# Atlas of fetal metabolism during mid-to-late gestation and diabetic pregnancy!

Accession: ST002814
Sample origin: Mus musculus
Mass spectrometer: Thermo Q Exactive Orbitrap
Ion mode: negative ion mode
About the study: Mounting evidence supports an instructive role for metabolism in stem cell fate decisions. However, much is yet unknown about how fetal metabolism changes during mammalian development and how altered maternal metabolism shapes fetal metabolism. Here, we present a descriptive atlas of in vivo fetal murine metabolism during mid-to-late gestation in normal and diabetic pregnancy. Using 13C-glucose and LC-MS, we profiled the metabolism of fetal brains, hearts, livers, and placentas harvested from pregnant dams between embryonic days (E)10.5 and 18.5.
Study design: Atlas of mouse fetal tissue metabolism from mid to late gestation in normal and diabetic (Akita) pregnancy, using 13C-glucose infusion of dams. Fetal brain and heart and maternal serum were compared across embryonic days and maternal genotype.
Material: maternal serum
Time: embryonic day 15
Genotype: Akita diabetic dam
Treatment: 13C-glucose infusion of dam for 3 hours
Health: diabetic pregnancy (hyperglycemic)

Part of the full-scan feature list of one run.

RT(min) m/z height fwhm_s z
8.90 510.8432 1.8e5 22 1
8.90 412.8676 1.5e5 22 -
8.90 118.9499 1.4e5 38 -
8.90 392.9027 9.2e4 13 -
8.90 496.8608 9.1e4 16 -
8.90 182.9542 8.6e4 38 -
8.90 416.8355 8.4e4 13 -
8.90 333.0577 7.3e4 16 -
8.90 178.9386 7.1e4 13 -
8.90 398.8845 6.9e4 16 -
8.90 818.9121 6.7e4 22 -
8.90 300.8487 6.1e4 13 -
8.90 684.8281 6.0e4 13 -
8.90 136.9604 5.7e4 38 -
8.90 428.8542 4.6e4 29 -
8.90 196.8933 4.4e4 19 -
8.90 526.8218 3.9e4 19 -
8.90 166.5226 2.2e4 22 -
8.95 140.9157 5.3e5 19 -
8.95 412.8804 4.8e5 29 -
8.95 258.9906 3.4e5 25 1
8.95 356.9672 2.6e5 22 -
8.95 194.9161 2.3e5 16 -
8.95 220.8824 2.2e5 19 -
8.95 510.8577 2.1e5 22 -
8.95 122.9052 1.8e5 22 -
8.95 96.9757 1.7e5 38 -
8.95 238.8931 1.6e5 19 -
8.95 96.9619 1.6e5 16 -
8.95 318.8590 1.6e5 16 -
8.95 624.7979 1.2e5 19 -
8.95 194.9724 1.2e5 10 -
8.95 194.9550 1.1e5 16 -
8.95 308.0563 1.1e5 38 -
8.95 608.8335 9.9e4 22 -
8.95 292.8690 9.5e4 16 -
8.95 336.8695 7.6e4 16 -
8.95 401.0676 7.5e4 16 -
8.95 413.0270 7.0e4 38 -
8.95 194.9281 7.0e4 13 -
8.95 96.9628 6.9e4 25 -
8.95 706.8094 6.4e4 13 -
8.95 176.9085 5.6e4 13 -
8.95 78.9498 5.2e4 22 -
8.95 722.7756 5.0e4 16 -
8.95 129.0905 4.9e4 83 -
8.95 601.9851 4.3e4 22 -
8.95 398.8251 4.2e4 13 -
8.95 608.9779 3.8e4 32 -
8.95 114.9564 2.4e4 48 -
9.01 261.0063 5.1e5 25 1
9.01 132.9952 4.8e5 22 -
9.01 385.9879 4.4e5 16 1
9.01 96.9431 2.6e5 16 -
9.01 96.9714 2.2e5 19 -
9.01 133.0220 1.9e5 16 -
9.01 358.9827 1.8e5 22 -
9.01 704.9574 1.2e5 32 1
9.01 487.0350 1.2e5 22 -
9.01 172.0236 1.2e5 19 -
9.01 622.9582 1.1e5 32 -
9.01 720.9349 1.0e5 29 -
9.01 133.0331 1.0e5 22 -
9.01 133.0040 9.9e4 22 -
9.01 163.0233 7.9e4 61 -
9.01 504.0090 4.7e4 32 -
9.01 182.9797 4.5e4 38 -
9.01 356.9979 4.3e4 25 -
9.01 134.0268 4.1e4 16 -
9.01 458.8507 3.4e4 32 -
9.01 532.8387 2.9e4 29 -
9.01 156.1013 2.4e4 54 -
9.01 273.9780 2.3e4 16 -
9.01 111.0184 2.2e4 38 -
9.06 230.9898 5.5e5 19 1
9.06 314.9039 3.5e5 38 -
9.06 96.9800 2.8e5 25 -
9.06 510.9921 2.7e5 32 1
9.06 71.0123 2.4e5 22 -
9.06 524.9813 2.1e5 38 -
9.06 238.9757 1.6e5 16 1
9.06 275.0207 1.5e5 13 -
9.06 183.0264 9.8e4 73 -
9.06 534.8019 6.1e4 29 -
9.06 146.0443 5.9e4 25 -
9.06 328.9727 5.7e4 22 -
9.06 137.0234 5.7e4 16 -
9.06 72.9914 5.1e4 19 -
9.06 632.7789 4.9e4 25 -
9.06 96.9815 4.7e4 35 -
9.06 72.0156 4.6e4 16 -
9.06 802.9341 4.3e4 19 -
9.06 184.9887 4.3e4 32 -
9.06 234.0000 4.3e4 13 -
9.06 185.0259 3.7e4 64 -
9.06 129.9986 3.5e4 38 -
9.06 186.1121 2.8e4 79 -
9.06 107.0485 2.5e4 57 -
9.11 606.9806 2.4e5 35 1
9.11 118.0121 1.8e5 19 -
9.11 133.0028 1.5e5 19 -
9.11 133.0235 1.3e5 19 -
9.11 133.9747 1.1e5 22 -
9.11 182.9710 9.4e4 70 -
9.11 295.0036 8.4e4 28 -
9.11 603.9626 7.7e4 16 -
9.11 726.9396 5.8e4 19 -
9.11 413.0158 5.8e4 35 -
9.11 133.0350 4.5e4 25 -
9.11 374.9459 4.2e4 16 -
9.11 454.8364 3.9e4 32 -
9.11 114.9694 3.7e4 12 -
9.11 272.9464 3.1e4 16 -
9.11 262.0315 2.9e4 16 -
9.11 291.0507 2.6e4 19 -
9.11 220.1455 2.4e4 48 -
9.16 254.9121 4.4e5 38 -
9.16 133.0544 3.4e5 16 -
9.16 133.0003 1.3e5 19 -
9.16 132.9917 8.9e4 28 -
9.16 530.9515 6.2e4 32 -
9.16 276.9696 4.4e4 19 -
9.16 434.8619 4.3e4 32 -
9.16 184.9307 4.1e4 28 -
9.16 182.9440 3.5e4 45 -
9.16 252.9719 3.4e4 12 -
9.16 260.0246 3.3e4 12 -
9.16 330.8779 3.1e4 32 -
9.16 273.0392 2.5e4 16 -
9.16 742.9143 2.5e4 16 -
9.16 265.0412 2.2e4 19 -
9.22 133.0284 4.2e5 28 -
9.22 509.0037 2.8e5 38 1
9.22 216.9270 2.5e5 38 -
9.22 134.0319 9.5e4 22 -
9.22 628.9620 7.3e4 16 -
9.22 198.9163 6.2e4 35 -
9.22 644.9397 5.6e4 22 -
9.22 313.1083 4.3e4 35 -
9.22 553.0955 4.0e4 19 -
9.22 105.0176 3.6e4 89 -
9.22 316.9528 3.5e4 16 -
9.22 356.8600 3.2e4 13 -
9.22 525.9855 3.2e4 29 -
9.22 823.0634 3.1e4 19 -
9.22 232.9011 3.0e4 32 -
9.22 85.0028 2.1e4 48 -
9.27 174.9453 2.0e5 41 -
9.27 307.1499 2.0e5 19 1
9.27 261.0716 1.9e5 16 -
9.27 304.9902 1.1e5 13 -
9.27 346.9915 9.7e4 25 -
9.27 530.9854 9.7e4 19 -
9.27 359.0482 9.5e4 16 -
9.27 293.1341 5.9e4 28 -
9.27 313.1701 5.7e4 16 -
9.27 448.9868 4.3e4 16 -
9.27 313.2015 4.2e4 57 -
9.27 546.9633 3.9e4 19 -
9.27 336.8859 3.7e4 19 -
9.27 741.0644 3.6e4 16 -
9.27 171.1012 3.1e4 73 -
9.27 149.0075 2.7e4 13 -
9.27 630.9520 2.1e4 13 -
9.32 433.0085 1.1e5 19 -
9.32 258.9768 9.4e4 12 -
9.32 432.9748 9.3e4 25 -
9.32 335.0334 7.4e4 16 -
9.32 210.0233 6.9e4 16 -
9.32 335.1559 6.8e4 13 -
9.32 138.0383 5.4e4 12 -
9.32 236.9866 4.9e4 19 -
9.32 128.9835 4.3e4 12 -
9.32 213.0333 4.1e4 12 -
9.32 643.0874 3.0e4 16 -
9.32 105.0541 3.0e4 76 -
9.38 431.0143 3.8e5 12 -
9.38 449.0246 2.6e5 12 -
9.38 152.9846 1.2e5 12 -
9.38 139.0416 7.3e4 12 -
9.38 182.9288 4.6e4 41 -
9.38 137.9800 4.2e4 19 -
9.43 607.1298 3.2e5 60 -
9.43 499.1030 2.9e5 13 -
9.48 605.1381 5.1e5 19 -
9.48 351.0128 2.7e5 13 -
9.48 352.0123 2.6e5 19 -
9.53 123.0571 4.9e5 9 -
9.53 84.0075 3.7e5 341 -
9.53 429.9670 3.1e5 41 -
9.53 583.3168 2.6e5 19 -
9.58 583.1253 5.5e5 19 -
9.58 102.0180 4.8e5 22 -
9.58 157.0965 4.4e5 25 -
9.58 159.1122 4.4e5 25 -
9.58 141.0653 3.8e5 19 -
9.58 583.0237 3.4e5 25 -
9.58 73.0213 3.2e5 19 -
9.58 217.0818 3.0e5 22 -
9.58 582.7987 2.8e5 25 -
